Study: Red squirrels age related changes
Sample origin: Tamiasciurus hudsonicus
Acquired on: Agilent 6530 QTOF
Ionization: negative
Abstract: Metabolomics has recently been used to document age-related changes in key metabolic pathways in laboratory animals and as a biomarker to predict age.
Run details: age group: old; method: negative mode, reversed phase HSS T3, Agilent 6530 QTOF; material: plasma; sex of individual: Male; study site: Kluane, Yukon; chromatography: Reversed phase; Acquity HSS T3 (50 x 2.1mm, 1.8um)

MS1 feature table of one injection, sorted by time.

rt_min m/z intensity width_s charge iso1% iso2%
1.40 160.998 1.0e4 16 - - -
1.40 222.989 7.1e3 10 - - -
1.40 260.023 3.5e3 4 - - -
1.40 633.127 3.1e3 4 1 32 21
1.40 655.105 2.5e3 9 1 26 -
1.40 333.089 2.2e3 8 - - -
1.40 177.076 3.8e3 9 - - -
1.40 190.049 2.9e3 5 - - -
1.40 461.090 2.0e3 15 - - -
1.41 228.052 2.3e3 5 - - -
1.42 187.025 2.9e3 9 - - -
1.42 394.105 2.3e3 20 - - -
1.44 147.029 1.1e4 5 - - -
1.44 306.055 3.0e3 3 - - -
1.45 204.086 2.1e3 11 - - -
1.45 394.104 2.4e3 9 - - -
1.45 326.035 2.2e3 36 - - -
1.46 227.073 1.7e3 7 - - -
1.47 382.992 1.9e3 17 - - -
1.48 130.050 1.2e4 5 - - -
1.50 133.050 3.7e3 7 - - -
1.50 420.146 1.8e3 7 1 43 -
1.50 318.065 1.7e3 11 - - -
1.51 162.838 1.2e4 24 - - -
1.51 145.057 3.7e3 6 - - -
1.51 265.049 3.3e3 5 - - -
1.51 246.039 2.2e3 7 - - -
1.52 475.168 4.8e3 4 1 23 -
1.52 243.063 3.8e3 7 - - -
1.52 175.061 3.6e3 13 - - -
1.53 256.116 5.3e3 12 - - -
1.53 113.021 3.2e3 11 - - -
1.53 143.035 2.5e3 10 - - -
1.53 245.057 2.1e3 6 - - -
1.54 231.047 2.9e3 13 - - -
1.54 389.187 2.7e3 9 1 26 -
1.54 239.022 2.3e3 9 - - -
1.54 197.808 1.7e3 17 - - -
1.55 73.030 5.7e3 4 - - -
1.55 297.057 2.1e3 11 - - -
1.55 163.059 3.2e3 5 - - -
1.55 385.101 1.9e3 5 - - -
1.56 162.996 3.6e3 16 - - -
1.56 357.087 1.8e3 4 - - -
1.57 359.099 5.6e3 5 - - -
1.57 174.077 3.9e3 8 - - -
1.57 173.042 3.1e3 7 - - -
1.57 290.930 1.8e3 9 - - -
1.58 164.835 3.9e3 24 - - -
1.59 160.841 1.3e4 24 - - -
1.59 379.079 1.8e3 5 - - -
1.59 172.058 1.8e3 9 - - -
1.60 165.037 3.4e3 13 - - -
1.60 257.957 2.0e3 11 - - -
1.60 283.160 3.0e3 5 - - -
1.60 318.068 1.8e3 8 - - -
1.60 292.927 1.7e3 14 - - -
1.60 246.042 1.7e3 8 - - -
1.61 198.074 1.0e4 6 - - -
1.61 188.049 3.8e3 8 - - -
1.61 145.053 3.1e3 8 - - -
1.61 255.959 2.8e3 11 - - -
1.61 173.044 2.8e3 5 - - -
1.61 159.030 2.7e3 5 - - -
1.61 226.073 2.0e3 6 - - -
1.62 205.035 9.9e3 5 1 12 -
1.62 420.149 3.4e3 11 - - -
1.62 310.149 2.8e3 9 1 15 -
1.62 427.915 2.4e3 30 - - -
1.63 147.065 1.2e4 5 1 8 -
1.63 263.044 8.8e3 18 - - -
1.63 429.912 2.3e3 31 - - -
1.63 151.011 1.9e3 3 - - -
1.64 244.042 5.0e3 16 - - -
1.70 227.066 2.0e3 11 - - -
1.71 387.022 9.1e3 39 - - -
1.71 313.058 1.8e3 9 - - -
1.72 128.054 2.8e3 10 - - -
1.73 273.072 4.5e3 6 - - -
1.73 403.048 3.4e3 12 - - -
1.73 187.026 3.1e3 16 - - -
1.74 207.079 3.0e3 5 - - -
1.75 379.083 2.3e3 17 - - -
1.75 393.019 2.0e3 28 - - -
1.75 203.056 5.5e3 4 - - -
1.78 357.096 2.9e3 28 - - -
1.78 283.096 2.5e3 9 - - -
1.79 327.030 5.3e3 39 - - -
1.79 677.088 2.4e3 14 - - -
1.80 302.068 2.2e3 8 - - -
1.80 312.095 2.2e3 9 - - -
1.81 475.168 6.1e3 4 1 25 -
1.81 85.030 2.0e3 7 - - -
1.82 615.095 6.2e3 17 1 28 36
1.82 219.077 2.8e3 10 1 18 -
1.82 379.076 1.9e3 9 - - -
1.83 594.115 3.0e3 11 - - -
1.85 432.114 4.4e3 6 1 20 -
1.85 625.120 3.4e3 14 - - -
1.85 143.050 2.7e3 6 - - -
1.85 595.111 4.4e3 11 - - -
1.85 655.104 4.0e3 10 1 32 17
1.85 318.062 2.6e3 17 - - -
1.85 619.108 1.9e3 9 - - -
1.86 593.113 1.2e4 11 - - -
1.86 282.084 1.1e4 11 1 18 -
1.86 357.093 4.1e3 9 - - -
1.86 841.203 3.0e3 5 1 46 -
1.86 608.123 1.7e3 10 - - -
1.87 571.131 9.7e3 6 1 44 50
1.87 586.142 9.7e3 5 1 24 40
1.87 413.131 5.7e3 7 - - -
1.87 840.229 3.8e3 5 - - -
1.87 228.051 2.2e3 4 - - -
1.88 129.019 1.0e4 8 1 8 -
1.88 847.199 1.0e4 7 1 38 12
1.88 538.159 3.4e3 4 - - -
1.89 428.125 3.6e3 6 1 33 18
1.89 182.045 2.9e3 6 - - -
1.90 197.054 4.0e3 15 - - -
1.90 209.069 2.1e3 11 - - -
1.90 397.032 1.8e3 16 - - -
1.92 160.044 8.4e3 5 - - -
1.94 228.032 1.7e3 2 - - -
1.95 257.819 4.5e3 33 - - -
1.95 217.031 1.8e3 22 - - -
1.97 259.816 1.9e3 24 - - -
1.98 197.807 3.3e3 8 - - -
1.99 255.822 4.9e3 33 1 8 -
1.99 195.811 2.7e3 15 - - -
2.01 205.839 2.3e3 16 - - -
2.01 207.051 2.0e3 12 - - -
2.01 207.836 2.0e3 18 - - -
2.02 164.945 2.9e3 18 - - -
2.04 157.013 1.9e3 9 - - -
2.11 203.055 2.9e3 4 - - -
2.11 195.810 1.9e3 13 - - -
2.12 162.838 9.3e3 36 - - -
2.12 274.003 4.2e3 7 - - -
2.12 164.835 3.2e3 35 - - -
2.12 131.035 3.2e3 4 - - -
2.14 145.051 9.2e3 4 1 10 -
2.14 251.078 2.1e3 5 - - -
2.15 160.841 1.0e4 36 - - -
2.15 191.022 2.6e3 4 - - -
2.18 305.055 3.2e3 6 - - -
2.18 129.019 3.0e3 7 - - -
2.18 85.030 1.8e3 5 - - -
2.19 147.065 3.4e3 11 - - -
2.19 191.019 2.6e3 19 - - -
2.19 177.023 1.7e3 6 - - -
2.21 210.038 3.3e3 5 - - -
2.21 304.889 1.8e3 3 - - -
2.21 253.066 1.7e3 13 - - -
2.21 200.010 1.7e3 5 - - -
2.22 302.894 1.7e3 5 - - -
2.24 190.050 6.5e3 9 - - -
2.24 275.064 4.3e3 10 - - -
2.26 313.061 1.9e3 4 - - -
2.27 183.027 6.2e3 15 - - -
2.29 116.044 5.0e3 15 - - -
2.30 225.060 3.0e3 19 - - -
2.30 235.033 2.1e3 9 - - -
2.31 172.998 3.3e3 15 - - -
2.33 216.981 6.3e3 13 1 11 13
2.33 365.135 2.1e3 7 - - -
2.36 207.051 2.1e3 4 - - -
2.36 283.069 1.9e3 8 - - -
2.40 120.996 3.6e3 9 - - -
2.41 313.056 4.1e3 10 1 18 -
2.42 129.019 2.4e3 9 - - -
2.43 174.956 3.6e3 34 - - -
2.47 232.976 1.3e4 14 1 9 -
2.48 215.034 7.1e3 4 - - -
2.48 217.026 3.3e3 4 - - -
2.48 175.059 3.2e3 5 - - -
2.48 275.055 2.9e3 2 - - -
2.49 171.065 5.8e3 4 1 13 -
2.49 293.054 4.5e3 4 - - -
2.49 289.943 3.2e3 3 - - -
2.50 301.057 2.4e3 4 - - -
2.50 564.191 2.2e3 3 - - -
2.51 222.030 7.9e3 9 1 16 33
2.51 419.119 2.7e3 5 - - -
2.51 344.134 2.6e3 8 1 25 -
2.51 300.046 2.4e3 10 - - -
2.51 87.045 1.8e3 10 - - -
2.51 294.041 2.5e3 4 - - -
2.51 352.134 2.5e3 8 - - -
2.53 284.015 2.0e3 9 - - -
2.56 260.059 3.2e3 9 - - -
2.56 524.090 3.0e3 7 1 27 -
2.56 200.048 2.2e3 9 - - -
2.56 413.104 2.0e3 8 - - -
2.57 351.132 1.1e4 8 - - -
2.57 376.047 9.1e3 6 1 23 8
2.57 109.029 8.1e3 8 1 10 -
2.58 237.065 2.1e3 11 - - -
2.58 268.939 2.0e3 7 - - -
2.59 246.945 5.2e3 11 1 9 43
2.61 256.973 6.6e3 13 - - -
2.62 367.123 1.7e3 4 - - -
2.63 144.066 1.2e4 5 - - -
2.64 197.807 4.6e3 8 - - -
2.64 195.811 3.9e3 8 - - -
2.64 199.804 2.3e3 7 - - -
2.64 129.020 2.1e3 4 - - -
2.65 120.996 5.3e3 4 - - -
2.66 207.048 2.6e3 22 - - -
2.66 136.992 2.5e3 16 - - -
2.67 343.067 3.6e3 5 1 21 -
2.68 216.981 4.0e3 13 - - -
2.75 205.839 2.0e3 51 - - -
2.80 313.056 6.1e3 5 1 14 -
2.81 225.070 1.8e3 6 - - -
2.82 171.066 4.9e3 5 1 10 -
2.83 174.956 4.1e3 28 - - -
2.84 287.088 5.9e3 8 - - -
2.84 277.060 4.5e3 6 1 16 32
2.84 241.081 2.3e3 7 1 20 -
2.85 207.050 2.1e3 56 - - -
2.85 236.096 1.7e3 10 - - -
2.86 145.051 3.7e3 22 - - -
2.87 329.051 3.3e3 4 - - -
2.88 309.109 1.9e3 4 - - -
2.89 131.035 5.1e3 6 - - -
2.89 136.991 4.6e3 4 - - -
2.91 301.058 2.0e3 4 - - -
2.91 225.065 1.9e3 21 - - -
2.96 313.059 3.8e3 10 - - -
2.97 161.078 2.7e3 12 - - -
2.98 73.030 3.1e3 11 - - -
2.98 243.918 1.7e3 13 - - -
2.99 160.842 1.1e4 50 - - -
2.99 185.043 6.9e3 14 - - -
2.99 175.015 3.4e3 10 - - -
3.00 191.018 2.0e3 13 - - -
3.01 483.076 5.4e3 9 1 25 8
3.01 162.839 9.5e3 49 - - -
3.01 161.080 3.9e3 4 - - -
3.03 246.994 5.9e3 13 - - -
3.03 164.836 3.2e3 49 - - -
3.04 156.066 4.0e3 4 - - -
3.04 365.019 3.8e3 52 - - -
3.07 612.312 2.4e3 4 1 40 -
3.07 130.087 2.1e3 8 - - -
3.08 59.015 1.9e3 10 - - -
3.10 246.996 3.2e3 5 - - -
3.10 194.046 3.1e3 4 - - -
3.11 87.046 3.3e3 10 - - -
3.11 343.068 2.6e3 4 - - -
3.11 212.056 1.8e3 11 - - -
3.11 241.921 2.6e3 15 - - -
3.12 257.819 4.4e3 25 - - -
3.12 230.952 2.8e3 7 - - -
3.12 197.808 1.9e3 5 - - -
3.13 255.822 4.1e3 26 - - -
3.14 240.978 4.8e3 7 - - -
3.14 368.972 3.2e3 5 1 18 -
3.16 207.836 2.2e3 18 - - -
3.23 190.927 1.7e3 59 - - -
3.24 149.025 3.9e3 11 - - -
3.31 217.015 2.1e3 3 - - -
3.36 246.993 5.0e3 11 1 15 -
3.38 254.080 1.0e4 4 1 15 32
3.38 437.215 5.2e3 3 1 22 -
3.38 276.063 4.1e3 5 1 17 39
3.38 345.974 1.8e3 4 - - -
3.39 286.090 6.7e3 5 1 14 -
3.39 343.976 3.1e3 4 - - -
3.39 382.100 1.8e3 10 - - -
3.42 313.057 4.7e3 4 1 17 -
3.43 176.038 4.7e3 10 1 16 -
3.45 212.002 6.2e3 6 - - -
3.46 174.956 4.3e3 14 - - -
3.46 212.053 3.5e3 4 - - -
3.46 178.977 2.0e3 59 - - -
3.49 194.046 3.0e3 5 1 18 -
3.51 185.043 3.7e3 14 - - -
3.51 175.013 2.5e3 13 - - -
3.52 213.042 1.9e3 6 - - -
3.54 213.038 2.2e3 7 - - -
3.55 167.033 1.8e3 8 - - -
3.60 215.034 2.9e3 4 - - -
3.61 343.067 7.8e3 5 1 13 -
3.61 483.078 6.2e3 5 1 21 -
3.61 309.145 4.2e3 2 - - -
3.61 345.121 4.1e3 3 - - -
3.61 253.118 4.1e3 3 - - -
3.61 217.021 3.8e3 6 - - -
3.61 237.044 3.6e3 5 - - -
3.62 197.046 2.5e3 6 - - -
3.64 212.002 5.7e3 7 - - -
3.64 217.024 4.3e3 7 - - -
3.64 487.116 2.3e3 4 1 34 -
3.64 172.992 2.1e3 11 - - -
3.65 303.071 3.7e3 5 - - -
3.65 487.112 2.8e3 8 1 28 -
3.65 300.073 2.3e3 7 - - -
3.66 355.068 7.3e3 11 1 17 -
3.66 191.019 4.9e3 6 - - -
3.66 655.226 4.3e3 7 1 45 100
3.66 243.051 3.8e3 7 - - -
3.66 839.310 3.5e3 6 1 59 -
3.66 649.209 3.1e3 6 1 40 90
3.66 187.060 2.8e3 10 - - -
3.66 301.064 2.5e3 9 - - -
3.67 841.305 4.8e3 6 1 50 57
3.67 433.147 4.7e3 6 1 23 -
3.67 249.087 3.3e3 8 1 15 35
3.67 667.177 2.8e3 6 1 36 49
3.67 665.181 2.4e3 6 1 39 -
3.67 868.263 2.3e3 6 1 68 -
3.67 207.067 2.0e3 6 - - -
3.67 175.059 1.8e3 12 - - -
3.67 497.068 1.7e3 7 - - -
3.68 189.076 8.9e3 5 1 11 -
3.68 116.051 3.1e3 5 - - -
3.68 870.259 2.8e3 6 1 58 66
3.68 489.109 2.4e3 9 - - -
3.68 275.110 2.2e3 8 - - -
3.69 248.060 2.8e3 4 - - -
3.69 491.120 2.7e3 8 1 31 49
3.69 371.122 2.5e3 6 1 23 44
3.69 497.139 2.3e3 8 - - -
3.69 264.046 1.8e3 5 - - -
3.69 499.131 1.7e3 8 - - -
3.70 322.006 1.1e4 5 - - -
3.70 285.059 2.0e3 6 - - -
3.71 299.072 4.9e3 9 - - -
3.71 323.017 2.1e3 9 - - -
3.71 253.062 8.8e3 7 - - -
3.71 233.102 2.9e3 5 - - -
3.71 333.041 2.0e3 11 - - -
3.72 217.028 2.8e3 10 - - -
3.72 235.050 1.7e3 7 - - -
3.73 215.034 2.8e3 11 - - -
3.73 339.064 2.5e3 12 1 19 -
3.73 382.102 2.4e3 5 - - -
3.74 254.067 1.7e3 6 - - -
3.75 239.008 2.6e3 10 - - -
3.76 175.065 1.9e3 5 - - -
3.77 375.180 3.7e3 7 1 21 39
3.84 373.092 3.7e3 8 - - -
3.88 160.841 8.8e3 7 - - -
3.89 162.839 7.2e3 8 - - -
3.89 164.835 1.9e3 10 - - -
3.91 194.082 1.1e4 6 - - -
3.91 165.026 2.8e3 5 - - -
3.91 249.038 2.7e3 14 1 15 -
3.92 383.120 3.8e3 10 1 22 -
3.92 305.915 2.5e3 5 - - -
3.92 623.184 1.7e3 4 - - -
3.93 295.046 2.9e3 15 1 19 -
3.93 374.957 2.6e3 9 - - -
3.95 254.080 5.7e3 5 1 21 34
3.95 198.988 5.5e3 16 1 8 -
3.95 504.174 4.2e3 4 1 32 -
3.95 345.018 2.2e3 18 - - -
3.96 218.104 1.1e4 4 1 14 -
3.96 254.082 5.2e3 6 1 23 38
3.96 422.113 4.3e3 3 1 24 -
3.96 264.109 2.4e3 3 - - -
3.96 365.005 1.7e3 18 - - -
3.97 489.077 4.5e3 3 1 29 -
3.97 131.071 3.6e3 9 - - -
3.98 511.055 2.2e3 5 1 36 -
4.01 233.102 2.5e3 4 1 19 -
4.02 343.020 5.9e3 10 - - -
4.06 355.067 9.9e3 4 1 18 -
4.06 343.021 5.4e3 7 - - -
4.07 641.137 4.3e3 5 1 31 -
4.08 409.926 8.5e3 14 - - -
4.08 113.021 3.3e3 14 - - -
4.09 615.095 3.8e3 14 1 34 -
4.09 375.033 3.7e3 16 - - -
4.09 369.014 3.5e3 16 - - -
4.09 109.030 2.1e3 14 - - -
4.10 901.164 8.9e3 5 1 38 20
4.10 383.030 3.1e3 15 - - -
4.10 625.049 2.6e3 6 1 32 14
4.11 411.924 5.9e3 14 1 17 22
4.11 321.038 5.2e3 15 1 16 41
4.11 445.904 4.1e3 12 - - -
4.11 609.080 3.9e3 13 1 32 12
4.11 175.024 3.7e3 15 1 12 -
4.11 624.042 2.3e3 13 - - -
4.11 410.930 1.7e3 15 - - -
4.11 384.989 1.8e3 10 - - -
4.12 447.901 4.4e3 12 - - -
4.13 567.043 3.8e3 10 1 29 -
4.14 199.804 1.8e3 13 - - -
4.15 255.822 5.2e3 12 - - -
4.15 257.818 5.1e3 11 1 13 36
4.15 197.807 3.0e3 14 - - -
4.16 195.810 2.5e3 15 - - -
4.16 137.024 3.6e3 6 - - -
4.17 179.040 5.1e3 29 - - -
4.17 326.980 2.8e3 4 - - -
4.17 224.056 1.9e3 5 - - -
